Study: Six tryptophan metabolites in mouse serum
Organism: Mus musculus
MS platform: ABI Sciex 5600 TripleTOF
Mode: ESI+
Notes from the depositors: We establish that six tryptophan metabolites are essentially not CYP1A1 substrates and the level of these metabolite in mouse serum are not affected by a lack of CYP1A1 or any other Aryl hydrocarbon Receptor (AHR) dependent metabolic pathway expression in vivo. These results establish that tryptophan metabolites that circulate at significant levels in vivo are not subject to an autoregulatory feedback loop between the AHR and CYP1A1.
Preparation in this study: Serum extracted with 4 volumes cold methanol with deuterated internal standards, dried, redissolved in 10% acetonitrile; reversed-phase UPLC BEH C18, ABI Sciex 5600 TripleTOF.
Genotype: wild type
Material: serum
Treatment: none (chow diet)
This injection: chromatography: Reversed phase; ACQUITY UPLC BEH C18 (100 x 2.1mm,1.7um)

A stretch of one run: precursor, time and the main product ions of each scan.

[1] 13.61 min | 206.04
# Large (above 10% of base peak)
73.029, 98.968, 105.067, 123.077, 124.084

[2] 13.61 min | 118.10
# Large (above 10% of base peak)
58.064, 59.072, 59.929, 61.928, 72.934, 76.932
# Small (below 10%)
55.933, 57.936, 58.942, 65.039, 71.924, 89.940, 91.052, 115.052

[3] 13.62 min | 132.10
# Large (above 10% of base peak)
55.932, 62.928, 86.096, 90.900, 103.954
# Small (below 10%)
57.933, 61.927, 63.925, 72.935, 73.939, 79.049, 102.952, 102.966

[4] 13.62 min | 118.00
# Large (above 10% of base peak)
58.065, 59.072, 59.929, 61.927, 72.937, 76.933
# Small (below 10%)
57.935, 72.081, 100.959

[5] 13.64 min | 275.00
# Large (above 10% of base peak)
86.096, 124.998, 134.892, 152.902, 162.898, 178.918, 180.908, 181.025, 184.071, 196.928, 206.924, 237.991, 238.993, 240.098, 252.954, 256.006, 266.121
# Small (below 10%)
55.053, 58.065, 67.053, 69.068, 79.053, 81.068, 83.085, 93.069, 95.085, 104.105, 121.099, 160.907, 166.061, 193.965, 206.948, 222.944, 240.008, 241.098, 269.008

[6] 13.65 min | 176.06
# Large (above 10% of base peak)
160.112

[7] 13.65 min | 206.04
# Large (above 10% of base peak)
104.107, 124.083, 189.124

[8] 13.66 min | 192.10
# Large (above 10% of base peak)
77.041, 79.055, 80.056, 96.087, 120.093, 129.065

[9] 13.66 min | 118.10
# Large (above 10% of base peak)
58.065, 59.072, 59.929, 61.925, 72.936, 76.931
# Small (below 10%)
55.935, 57.934

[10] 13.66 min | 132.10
# Large (above 10% of base peak)
55.934, 62.928, 90.902, 103.955
# Small (below 10%)
61.926, 73.939

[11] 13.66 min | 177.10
# Large (above 10% of base peak)
57.938, 59.931, 65.040, 70.957, 91.052, 94.900, 107.085, 121.025, 135.079, 135.926, 149.021, 161.119
# Small (below 10%)
93.067, 115.051

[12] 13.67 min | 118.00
# Large (above 10% of base peak)
58.065, 59.073, 59.930, 61.927, 72.935, 76.931
# Small (below 10%)
55.935, 56.050, 58.946, 71.928, 83.927

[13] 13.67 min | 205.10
# Large (above 10% of base peak)
123.078, 131.081, 149.024
# Small (below 10%)
67.050, 77.036, 81.069, 91.067, 93.069, 95.086, 108.056, 115.051, 122.967, 125.002, 129.068, 187.111

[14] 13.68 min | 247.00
# Large (above 10% of base peak)
143.062, 159.115, 165.087, 171.107, 177.089, 184.073, 211.138, 229.144
# Small (below 10%)
83.086, 116.055, 118.065, 119.086, 125.093, 145.099, 150.972, 183.113, 205.022, 218.874

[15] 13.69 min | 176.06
# Large (above 10% of base peak)
78.044, 79.056, 93.903, 107.074, 116.066

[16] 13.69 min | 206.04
# Large (above 10% of base peak)
57.931, 57.939, 59.928, 67.054, 91.060, 123.078, 124.083, 184.071
# Small (below 10%)
93.065

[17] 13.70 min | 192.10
# Large (above 10% of base peak)
78.039, 110.977, 131.085, 148.119, 149.097, 163.117

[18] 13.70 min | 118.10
# Large (above 10% of base peak)
58.065, 59.072, 59.930, 76.931
# Small (below 10%)
56.047, 57.935, 61.928, 71.922, 72.079, 72.935

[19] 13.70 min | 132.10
# Large (above 10% of base peak)
61.928, 62.928, 90.901
# Small (below 10%)
55.933, 72.936, 92.055, 102.951, 103.953

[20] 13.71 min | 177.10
# Large (above 10% of base peak)
65.042, 77.037, 91.052, 93.034, 94.898, 95.080, 107.087, 121.029, 121.099, 128.960, 133.100, 135.119, 135.924, 149.021
# Small (below 10%)
51.024, 57.936, 59.929, 80.060

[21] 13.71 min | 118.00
# Large (above 10% of base peak)
58.064, 59.072, 59.930, 61.928, 72.940, 76.932
# Small (below 10%)
56.050, 57.932, 71.931, 100.957

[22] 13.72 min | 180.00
# Large (above 10% of base peak)
107.088

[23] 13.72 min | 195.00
# Large (above 10% of base peak)
51.021, 65.040, 77.038, 91.053, 93.035, 95.048, 105.071, 121.027, 123.082, 149.057, 163.077, 167.069
# Small (below 10%)
50.015, 55.055, 67.053, 79.051, 81.069, 107.085, 121.067, 131.082, 136.050, 139.040, 177.089, 177.124, 177.168

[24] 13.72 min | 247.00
# Large (above 10% of base peak)
57.068, 95.080, 145.104, 165.087, 170.011, 173.121, 187.148, 200.868, 229.140
# Small (below 10%)
69.070, 79.054, 96.960, 119.081, 119.091, 125.092, 136.985, 159.120, 171.096, 171.114, 177.862, 201.132, 201.167, 202.873, 203.179, 205.158, 230.178

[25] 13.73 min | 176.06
# Large (above 10% of base peak)
93.902, 119.087, 120.093, 146.100, 153.020, 160.103

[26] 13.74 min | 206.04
# Large (above 10% of base peak)
98.970, 123.080, 124.081

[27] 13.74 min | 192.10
# Large (above 10% of base peak)
91.052, 135.085

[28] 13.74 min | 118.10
# Large (above 10% of base peak)
58.065, 59.071, 59.929, 61.928, 76.930
# Small (below 10%)
55.934, 71.929, 72.936, 89.938

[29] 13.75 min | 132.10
# Large (above 10% of base peak)
55.933, 61.927, 62.929, 90.901, 103.952, 103.962
# Small (below 10%)
57.933, 66.041, 72.934, 91.054

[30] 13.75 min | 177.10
# Large (above 10% of base peak)
77.040, 79.054, 91.055, 149.020, 159.081
# Small (below 10%)
121.098

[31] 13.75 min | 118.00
# Large (above 10% of base peak)
58.064, 59.073, 59.931, 76.931
# Small (below 10%)
55.933, 56.049, 61.928

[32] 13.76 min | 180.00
# Large (above 10% of base peak)
180.177

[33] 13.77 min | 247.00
# Large (above 10% of base peak)
105.071, 117.072, 124.088, 184.074, 229.135

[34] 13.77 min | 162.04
# Large (above 10% of base peak)
58.944, 70.063, 73.027, 116.072, 146.095
# Small (below 10%)
130.067

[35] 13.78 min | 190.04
# Large (above 10% of base peak)
57.934, 142.076, 148.898, 158.094

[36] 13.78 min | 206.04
# Large (above 10% of base peak)
77.034, 123.079, 124.083

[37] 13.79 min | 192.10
# Large (above 10% of base peak)
91.054, 149.097

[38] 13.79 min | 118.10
# Large (above 10% of base peak)
56.048, 58.064, 59.073, 59.929, 76.932
# Small (below 10%)
57.934, 61.927, 72.934

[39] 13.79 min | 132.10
# Large (above 10% of base peak)
61.930, 62.927, 90.901, 103.956
# Small (below 10%)
55.934, 73.936, 86.093, 102.958

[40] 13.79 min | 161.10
# Large (above 10% of base peak)
77.037, 79.051, 91.051, 133.061, 146.085, 161.098
